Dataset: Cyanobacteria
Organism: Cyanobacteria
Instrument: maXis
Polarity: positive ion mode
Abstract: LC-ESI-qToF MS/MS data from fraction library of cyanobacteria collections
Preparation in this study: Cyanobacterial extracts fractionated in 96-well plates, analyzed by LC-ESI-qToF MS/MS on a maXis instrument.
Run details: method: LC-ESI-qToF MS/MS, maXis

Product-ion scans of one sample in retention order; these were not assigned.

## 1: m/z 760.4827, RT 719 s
376.398 14
377.402 9
401.400 8
402.409 10
414.408 19
415.420 7
416.387 30
424.393 47
424.446 8
425.397 14
426.406 54
427.411 11
450.408 50
451.413 19
452.424 91
453.431 17
454.286 7
454.422 11
455.285 8
456.415 8
469.278 8
536.320 9
611.462 7
707.341 7
714.362 7
717.493 10
724.519 7
756.423 9
756.491 26
757.410 22
757.481 27
757.498 22
757.587 25
758.481 100
758.582 8
760.487 48

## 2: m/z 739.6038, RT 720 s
156.947 3
398.377 51
399.381 17
400.393 56
401.398 14
402.407 4
426.409 17
427.411 11
428.429 9
429.422 5
430.459 3
432.340 3
436.467 3
438.412 4
440.392 4
440.428 5
442.403 8
444.427 4
464.445 3
468.428 3
470.432 4
512.381 3
692.441 4
704.416 3
707.436 3
726.600 3
735.377 4
735.476 24
736.267 3
736.381 32
736.476 56
737.382 25
737.480 42
737.588 18
739.605 100

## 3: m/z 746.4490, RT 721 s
92.061 8
189.048 12
191.183 8
372.365 18
374.390 11
398.377 41
399.382 11
400.393 91
401.394 39
402.406 29
403.409 20
412.401 11
413.392 9
414.402 10
424.395 10
428.419 9
438.407 20
439.409 10
440.388 19
440.421 38
441.438 20
442.403 100
443.406 24
444.417 27
445.422 10
450.404 16
469.416 10
564.527 10
710.475 9
742.417 28
742.517 13
743.420 35
743.546 12
744.436 83
744.559 20
746.452 80

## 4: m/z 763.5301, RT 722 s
103.052 11
134.978 11
153.047 10
165.033 7
194.164 7
386.374 11
413.401 9
414.411 8
416.387 23
424.392 84
425.400 18
426.411 84
427.415 17
428.427 16
450.414 9
452.424 39
453.434 19
454.440 22
456.418 14
458.439 8
483.291 9
488.422 8
497.309 29
498.314 8
507.310 13
521.312 18
716.413 8
730.453 8
759.477 15
760.403 28
760.482 35
760.571 13
760.587 11
761.395 15
761.483 28
763.531 100

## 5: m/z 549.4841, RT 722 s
145.097 6
169.087 6
243.208 8
270.318 12
271.157 7
326.326 7
331.179 8
366.332 6
371.152 8
388.273 7
393.265 6
407.345 8
464.528 6
465.522 7
481.269 12
502.434 8
507.348 7
508.544 23
509.570 10
520.582 6
530.490 7
530.574 6
534.285 12
535.532 8
546.365 15
546.473 9
546.515 13
547.346 6
547.512 21
547.600 7
549.484 100

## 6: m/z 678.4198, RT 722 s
115.032 7
160.125 5
165.166 5
167.051 5
182.113 6
194.147 5
232.208 5
237.144 6
273.265 5
333.953 5
334.316 6
372.363 82
373.365 33
373.452 6
374.379 100
375.387 51
376.388 12
400.395 25
401.398 7
402.413 6
424.394 29
425.395 7
426.416 7
485.712 7
487.332 6
609.550 8
617.917 6
669.899 6
674.510 7
675.397 20
675.434 17
675.489 13
676.412 71
676.483 11
676.503 30
678.419 80

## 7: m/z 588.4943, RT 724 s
125.134 7
128.117 9
133.098 6
176.149 9
219.205 7
235.180 8
248.243 7
249.144 7
254.256 7
261.224 13
270.274 11
282.243 6
282.279 9
285.237 7
291.231 6
303.008 9
311.228 10
313.275 22
328.274 7
335.256 22
347.263 6
441.229 8
447.223 7
485.357 6
486.221 7
568.522 9
568.585 7
569.534 15
571.521 7
573.487 12
584.758 6
585.354 6
586.412 9
586.467 9
586.539 21
588.498 100

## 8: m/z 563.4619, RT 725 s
158.971 8
167.146 9
254.281 7
264.272 24
265.280 8
269.099 6
273.258 8
294.950 7
302.280 7
304.145 8
307.224 7
337.292 7
358.162 8
430.145 6
479.525 8
484.489 10
495.250 9
502.509 6
518.488 7
520.571 7
525.493 8
529.973 7
530.493 13
546.530 7
548.507 37
550.521 7
559.904 8
560.387 10
560.555 8
561.111 7
561.224 7
561.277 7
561.332 11
561.392 8
561.856 9
563.467 100

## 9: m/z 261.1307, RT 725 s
87.999 6
177.080 6
243.176 8
259.070 6
259.113 6
259.230 5
261.132 100

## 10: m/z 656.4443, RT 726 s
155.083 9
157.124 10
225.141 8
297.274 19
339.980 9
340.200 8
348.350 9
361.223 8
372.356 8
375.412 10
376.399 9
386.378 19
387.383 8
388.395 13
398.375 100
399.384 21
399.975 15
400.394 69
401.391 10
413.425 9
414.255 9
417.392 9
487.116 11
587.166 9
588.497 32
589.502 10
615.431 11
616.542 10
622.481 20
652.479 9
653.369 11
653.421 12
654.440 26
654.534 18
654.607 9
656.443 94

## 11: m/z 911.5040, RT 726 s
133.107 6
169.099 6
185.055 6
229.109 6
235.101 7
265.264 8
273.120 5
483.355 5
496.899 6
497.317 21
498.306 6
499.320 5
519.294 6
523.602 5
535.261 6
598.270 6
664.465 6
714.431 5
771.600 6
771.816 5
775.531 100
776.538 62
777.532 17
778.549 7
907.480 5
907.568 6
907.625 8
907.693 8
908.290 6
908.461 7
908.520 9
909.326 6
909.386 12
909.576 10
909.644 13
911.492 6

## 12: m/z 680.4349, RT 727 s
105.074 7
106.073 5
129.069 5
134.976 5
173.074 5
220.170 5
233.076 7
309.212 5
372.362 51
373.362 36
374.379 89
375.379 55
376.392 19
377.392 12
378.398 5
383.783 5
398.400 5
399.381 5
403.409 5
410.379 6
414.376 5
424.390 29
426.407 16
437.224 6
448.326 5
608.523 6
637.395 8
638.473 5
644.476 18
646.479 8
676.406 12
677.417 21
677.506 13
678.126 5
678.425 100
680.439 65

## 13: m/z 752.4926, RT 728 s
372.364 12
374.379 22
391.015 8
399.377 12
400.389 12
402.411 27
403.411 37
404.422 9
412.391 21
414.409 10
428.427 9
431.434 9
440.424 33
441.406 10
442.400 59
443.407 12
444.419 28
445.421 19
446.439 11
448.395 13
448.442 12
450.277 17
450.411 55
451.411 19
452.424 64
453.424 20
478.441 10
706.446 17
708.483 36
710.467 11
711.481 10
748.465 24
749.470 31
750.396 26
750.475 100
750.547 21

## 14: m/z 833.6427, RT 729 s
119.084 6
143.028 6
163.026 7
193.106 7
261.266 6
269.249 6
285.301 6
287.247 7
288.179 7
311.288 6
400.413 7
446.710 7
450.400 8
492.419 14
493.431 8
496.432 11
522.436 6
523.451 6
525.447 7
526.452 6
531.316 6
583.237 7
609.456 6
696.238 7
699.845 7
712.778 6
830.467 16
830.644 10
831.419 11
831.465 7
831.509 7
831.645 10
833.646 100

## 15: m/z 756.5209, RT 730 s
129.027 4
177.167 4
198.217 4
325.273 4
327.294 5
376.395 5
402.408 6
404.418 4
410.327 4
416.393 9
424.389 10
427.405 5
442.208 5
444.413 7
445.422 5
450.407 22
451.414 8
452.426 20
453.426 10
454.435 9
621.410 7
622.440 5
708.503 4
727.497 4
752.456 15
752.472 21
753.405 6
753.489 20
753.720 4
754.269 4
754.459 41
754.494 51
754.639 4
756.523 100

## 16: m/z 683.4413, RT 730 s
106.071 8
141.050 9
158.966 8
169.079 8
183.200 8
214.155 8
246.224 9
372.359 11
373.362 24
374.098 9
374.377 65
375.379 27
376.394 11
377.393 15
382.348 8
400.397 10
401.400 10
412.395 16
413.429 10
414.410 10
416.425 9
424.394 39
425.393 14
426.408 29
456.450 9
578.513 9
613.348 10
644.466 12
646.433 11
679.436 11
680.433 45
680.601 9
681.309 8
681.443 35
681.525 21
683.435 100

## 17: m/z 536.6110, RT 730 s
99.044 7
111.041 7
138.130 8
219.117 7
240.271 6
253.292 9
254.280 9
262.254 18
268.303 8
270.316 17
280.271 7
281.048 8
282.287 9
282.314 8
284.301 7
284.334 8
297.346 7
318.795 8
341.270 7
345.111 7
351.896 6
453.063 7
453.789 10
490.496 8
493.551 9
508.533 7
513.752 7
516.453 10
518.491 12
519.496 20
520.505 7
533.354 8
534.298 8
534.329 8
534.484 65
536.610 100

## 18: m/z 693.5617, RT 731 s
105.066 1
127.031 1
199.095 2
247.134 1
314.757 1
362.935 1
386.376 6
387.383 2
388.393 5
389.399 3
400.397 2
424.387 1
426.408 7
427.413 3
428.424 1
558.478 3
559.487 2
615.505 1
622.415 2
623.302 1
626.507 3
627.358 1
689.498 2
689.538 1
689.611 1
690.284 1
690.316 2
690.423 6
690.554 2
691.022 1
691.399 3
691.444 4
691.510 5
691.793 1
693.565 100

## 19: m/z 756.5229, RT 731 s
139.039 6
159.119 5
174.155 7
191.067 5
195.116 6
199.146 5
233.179 5
262.226 5
363.223 5
412.403 6
414.417 12
416.392 11
424.389 6
436.464 5
444.415 8
445.417 10
446.424 6
450.413 14
452.426 41
453.431 17
454.437 6
486.941 5
621.413 13
693.574 7
709.469 8
710.472 6
752.382 12
752.492 14
753.479 32
754.054 9
754.446 75
754.497 58
754.831 6
756.522 100

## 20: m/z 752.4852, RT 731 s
113.015 15
372.363 18
373.358 17
400.387 26
401.389 13
402.410 60
403.413 29
404.419 13
405.431 16
412.393 15
413.392 22
414.398 20
415.423 12
416.391 16
440.424 21
442.406 49
443.408 22
444.419 51
445.423 32
446.437 16
448.453 15
450.272 13
450.408 67
451.413 26
452.283 15
452.428 82
453.428 41
454.433 14
478.446 14
706.460 13
708.480 18
748.475 42
749.478 36
749.586 13
750.480 80
752.491 100

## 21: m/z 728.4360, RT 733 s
112.090 3
153.067 3
164.037 3
197.056 3
241.194 3
281.047 3
299.956 3
376.387 6
377.394 4
386.380 7
388.392 7
389.393 6
398.373 5
424.395 54
425.398 22
426.409 100
427.414 28
428.419 16
429.425 4
452.420 3
453.424 4
590.532 4
664.463 3
685.440 5
686.434 4
696.518 3
724.382 3
724.484 7
724.501 3
725.468 4
725.511 7
725.569 6
726.431 29
726.534 10
726.597 5
728.439 62

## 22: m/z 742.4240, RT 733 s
127.031 4
136.007 4
177.024 4
265.973 4
358.045 4
363.997 3
398.379 40
399.384 14
400.394 100
401.395 43
402.410 19
403.354 4
403.408 6
426.414 5
427.409 8
428.425 8
437.351 5
438.408 7
440.423 11
441.432 7
442.405 14
443.410 8
444.411 7
469.421 10
503.344 4
508.487 4
525.830 4
645.462 4
703.422 4
705.432 4
738.404 13
738.462 9
738.475 6
739.396 18
740.413 59
742.424 57

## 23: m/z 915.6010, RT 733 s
154.081 4
154.998 5
166.080 4
226.953 6
239.235 5
272.147 4
280.114 4
325.104 4
480.484 4
498.302 4
533.386 4
539.468 4
547.289 4
572.320 6
579.264 4
631.331 9
646.448 6
647.374 4
659.358 18
660.372 6
775.521 5
777.542 4
911.319 5
912.257 6
912.475 6
912.565 5
913.358 6
913.574 5
913.663 6
915.600 100

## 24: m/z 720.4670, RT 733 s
174.150 8
284.253 8
372.365 26
373.367 12
374.377 44
375.383 9
376.388 11
377.396 12
384.360 8
386.383 15
400.394 16
402.403 13
404.424 11
412.393 54
413.396 21
414.357 9
414.411 100
415.412 28
416.389 36
416.428 9
417.402 10
418.404 9
424.392 9
452.422 19
467.536 10
495.560 9
577.493 9
672.595 10
716.411 18
717.404 33
717.524 17
718.418 50
718.460 64
718.545 14
718.811 28
720.468 91

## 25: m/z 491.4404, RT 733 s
119.963 9
148.083 8
173.017 11
181.000 8
216.920 7
242.284 16
259.105 9
270.315 11
277.151 12
364.221 9
400.895 10
410.363 9
432.446 15
437.000 10
447.775 10
449.258 32
450.273 10
474.405 10
487.194 11
487.455 9
488.330 15
488.360 8
489.300 7
489.339 9
489.437 11
491.444 100

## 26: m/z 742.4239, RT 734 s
155.053 3
171.088 4
195.119 3
196.927 4
220.099 4
305.083 4
398.377 29
399.380 25
400.393 100
401.397 29
402.405 27
403.412 8
426.406 3
427.408 4
428.420 5
434.434 3
438.406 8
440.423 11
441.387 4
441.430 6
442.410 6
468.417 5
470.426 4
472.423 5
704.432 7
705.447 4
738.387 14
738.489 7
738.606 6
739.400 14
739.501 10
739.565 4
739.632 4
740.407 44
740.597 5
742.426 54

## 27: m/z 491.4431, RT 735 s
141.133 8
177.114 11
219.819 8
240.888 10
242.286 17
256.271 9
270.317 17
279.991 9
307.308 8
307.800 8
309.167 10
314.177 8
321.148 8
333.152 8
338.371 10
389.179 8
403.158 8
410.379 8
419.244 9
420.904 10
449.269 18
450.271 8
460.118 9
475.281 8
479.961 11
488.329 9
488.475 12
489.322 16
489.424 19
489.826 10
491.442 100

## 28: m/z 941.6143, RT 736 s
139.111 3
154.128 3
187.055 3
221.190 3
291.190 3
299.064 3
321.126 3
345.074 3
347.097 3
365.145 3
378.139 3
468.325 3
477.279 3
483.359 3
488.347 3
583.247 3
601.342 3
618.552 4
643.519 4
659.362 11
685.375 7
701.157 3
725.543 3
773.544 3
779.587 4
913.977 3
917.995 3
926.568 3
931.461 3
937.709 4
938.319 3
938.465 3
938.922 3
939.355 3
939.612 4
941.616 100

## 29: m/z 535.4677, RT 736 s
226.274 11
254.278 9
256.263 13
257.270 11
265.971 9
280.234 12
284.297 9
298.878 10
311.298 9
313.317 10
366.870 9
406.686 9
428.698 11
453.762 10
453.813 12
475.446 14
478.541 11
484.099 9
492.573 10
493.560 14
507.904 13
518.495 12
520.577 9
530.189 10
532.391 18
532.536 16
532.855 9
533.325 13
533.391 11
533.472 15
533.550 12
533.828 13
535.468 100

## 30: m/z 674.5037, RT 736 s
89.044 11
109.099 11
131.083 11
139.050 12
141.090 11
152.064 10
254.167 9
262.254 9
283.230 9
333.211 11
371.161 10
372.364 48
374.374 52
376.883 9
398.378 9
400.393 100
401.397 50
402.407 36
414.405 16
416.385 9
421.145 11
472.102 11
596.456 11
607.409 9
626.117 9
648.464 14
656.583 13
667.335 10
670.487 19
671.393 11
671.478 16
672.311 10
672.491 87
672.582 10
674.504 40
